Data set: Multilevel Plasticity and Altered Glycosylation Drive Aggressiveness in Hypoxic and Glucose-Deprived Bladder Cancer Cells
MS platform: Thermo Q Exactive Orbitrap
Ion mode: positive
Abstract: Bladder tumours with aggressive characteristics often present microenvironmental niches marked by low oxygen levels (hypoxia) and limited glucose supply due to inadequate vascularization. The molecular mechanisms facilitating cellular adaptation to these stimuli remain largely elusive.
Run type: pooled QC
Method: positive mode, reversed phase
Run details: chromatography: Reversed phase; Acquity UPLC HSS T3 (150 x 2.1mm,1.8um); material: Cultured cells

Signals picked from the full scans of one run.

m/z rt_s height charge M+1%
346.0376 78 3.4e5 - -
162.0761 78 3.4e5 - -
307.0831 78 3.4e5 - -
236.9704 78 3.4e5 - -
151.0182 78 3.3e5 - -
364.0650 78 2.9e5 - -
179.0485 78 2.9e5 - -
362.0100 78 2.8e5 - -
119.0355 78 2.6e5 - -
227.0113 78 2.5e5 - -
188.0231 78 2.4e5 - -
156.0236 78 2.0e5 - -
202.9875 78 1.7e5 - -
97.0289 78 1.1e5 - -
83.0498 78 1.1e5 - -
197.1537 78 1.0e5 - -
88.1127 78 7.1e4 - -
108.0448 78 7.0e4 - -
97.1018 78 6.8e4 - -
322.0767 79 2.8e5 - -
74.0689 79 7.8e4 - -
115.9625 80 1.1e5 - -
512.4757 80 6.4e4 - -
170.1176 80 5.9e4 - -
167.9820 80 5.7e4 - -
130.9770 81 9.7e4 - -
113.9596 81 9.4e4 - -
99.0446 83 1.2e5 - -
130.0168 83 1.1e5 - -
462.1464 83 9.3e4 - -
97.0082 83 8.2e4 - -
223.9194 83 7.0e4 - -
149.9775 83 5.6e4 - -
131.9671 84 1.5e5 - -
156.9661 84 1.2e5 - -
88.0238 84 8.0e4 - -
191.0238 84 7.6e4 - -
159.1168 84 7.5e4 - -
136.0384 84 6.7e4 - -
120.0306 84 5.5e4 - -
99.0141 85 2.7e5 - -
208.9438 85 1.9e5 - -
113.9708 85 1.6e5 - -
113.9589 85 1.5e5 - -
110.1049 85 9.6e4 - -
215.1642 85 8.0e4 - -
141.9526 85 7.8e4 - -
172.1121 85 6.6e4 - -
142.9665 85 6.0e4 - -
136.0162 87 1.9e5 - -
148.0184 87 1.8e5 - -
216.0543 87 1.3e5 - -
98.5156 87 6.0e4 - -
369.0125 88 1.9e5 - -
232.0266 88 1.9e5 - -
149.9529 88 7.2e4 - -
250.0133 88 7.0e4 - -
213.9796 89 2.2e5 - -
136.0316 89 1.7e5 - -
222.0185 89 1.4e5 - -
198.0073 89 1.2e5 - -
236.9384 89 6.9e4 - -
537.1663 89 6.8e4 - -
181.1587 89 6.2e4 - -
113.9719 90 1.1e5 - -
218.1387 92 3.5e5 - -
179.1179 92 1.8e5 - -
141.9646 92 1.3e5 - -
275.8888 92 1.3e5 - -
87.0047 92 1.3e5 - -
111.0098 92 1.1e5 - -
219.8978 92 1.1e5 - -
177.1024 92 1.0e5 - -
155.0027 92 8.3e4 - -
130.9771 94 1.0e5 - -
207.9854 94 6.1e4 - -
176.9594 94 6.0e4 - -
237.9084 96 8.7e4 - -
244.9467 96 7.4e4 - -
226.9543 96 6.3e4 - -
162.9495 96 6.0e4 - -
107.0707 96 5.9e4 - -
310.1759 96 5.8e4 - -
91.0281 97 1.9e5 - -
173.0786 97 1.6e5 - -
164.1071 97 1.0e5 - -
258.8862 97 9.4e4 - -
195.9246 97 6.6e4 - -
136.0300 98 2.4e5 - -
176.0319 98 1.6e5 - -
151.0966 98 9.4e4 - -
141.9682 98 8.0e4 - -
120.0311 98 6.6e4 - -
100.0249 100 2.2e5 - -
113.9704 100 2.1e5 - -
90.0090 100 1.9e5 - -
275.8997 100 1.0e5 - -
99.5128 100 7.1e4 - -
164.0740 101 2.8e5 - -
135.9806 101 1.5e5 - -
113.9325 101 1.2e5 - -
98.9759 101 9.7e4 - -
136.0380 101 8.8e4 - -
113.9766 101 7.7e4 - -
138.0912 101 6.3e4 - -
304.8915 101 5.1e4 - -
110.5221 102 2.1e5 - -
98.5158 102 8.4e4 - -
105.0340 102 7.7e4 - -
274.9012 102 6.2e4 - -
224.9272 102 6.2e4 - -
180.9601 102 5.5e4 - -
149.0598 103 3.1e5 - -
263.0695 103 2.6e5 - -
107.0496 103 2.3e5 - -
169.9977 103 1.5e5 - -
281.1650 103 6.2e4 - -
83.0153 103 6.2e4 - -
124.0761 103 5.6e4 - -
209.0921 105 3.4e5 - -
90.0089 105 1.8e5 - -
113.9960 105 1.8e5 - -
113.9718 105 1.3e5 - -
172.9966 105 1.0e5 - -
136.0837 105 7.1e4 - -
172.0186 105 4.8e4 - -
155.0023 106 1.1e5 - -
141.9487 106 7.6e4 - -
98.5170 106 6.5e4 - -
195.1228 107 3.1e5 - -
126.0915 107 7.9e4 - -
249.2060 107 7.4e4 - -
109.0111 107 7.0e4 - -
179.0720 107 6.8e4 - -
108.0448 107 6.2e4 - -
158.0358 109 1.2e5 - -
149.0297 109 6.8e4 - -
143.0703 109 4.7e4 - -
90.0090 110 2.6e5 - -
246.9357 110 1.2e5 - -
218.9842 110 1.1e5 - -
120.0315 110 5.9e4 - -
128.1436 111 1.9e5 - -
260.9243 111 1.9e5 - -
248.9006 111 1.9e5 - -
130.9775 111 1.4e5 - -
83.0395 111 8.1e4 - -
347.8174 111 6.9e4 - -
232.9284 111 6.6e4 - -
318.8865 111 6.0e4 - -
247.1288 112 1.9e5 - -
136.0653 112 1.6e5 - -
125.9488 112 5.1e4 - -
134.0967 114 6.5e4 - -
141.9828 114 6.2e4 - -
110.5221 115 2.9e5 - -
709.6472 115 2.7e5 - -
827.9199 115 2.7e5 3 103
621.8191 115 2.2e5 - -
136.0642 115 2.1e5 - -
828.4210 115 1.8e5 - -
239.1490 115 1.6e5 - -
137.9985 115 7.4e4 - -
98.5387 115 6.2e4 - -
621.0670 116 2.7e5 - -
594.3078 116 1.5e5 - -
136.0161 118 1.9e5 - -
113.9599 118 1.6e5 - -
160.9869 118 9.8e4 - -
226.1802 118 7.8e4 - -
109.0227 119 2.5e5 - -
144.0808 119 2.5e5 - -
617.8221 119 1.8e5 2 61
91.0548 119 9.8e4 - -
167.1431 119 8.7e4 - -
171.1018 119 6.8e4 - -
618.0725 120 2.9e5 - -
705.9385 120 1.8e5 - -
706.3673 120 1.5e5 - -
161.0389 120 6.8e4 - -
281.1650 120 6.3e4 - -
242.0109 121 3.5e5 - -
617.9473 121 2.4e5 - -
706.2247 121 1.9e5 - -
214.0400 121 1.5e5 - -
300.2016 121 1.4e5 - -
155.0025 121 1.2e5 - -
178.9460 121 7.0e4 - -
147.9706 121 6.0e4 - -
123.0807 123 3.1e5 - -
110.5221 123 3.1e5 - -
121.1014 123 2.4e5 - -
121.0290 123 2.1e5 - -
618.1976 123 1.2e5 - -
127.0469 123 8.5e4 - -
129.0546 123 7.3e4 - -
149.0962 124 2.4e5 - -
136.0121 124 2.2e5 - -
113.9568 124 1.9e5 - -
206.1175 124 1.1e5 - -
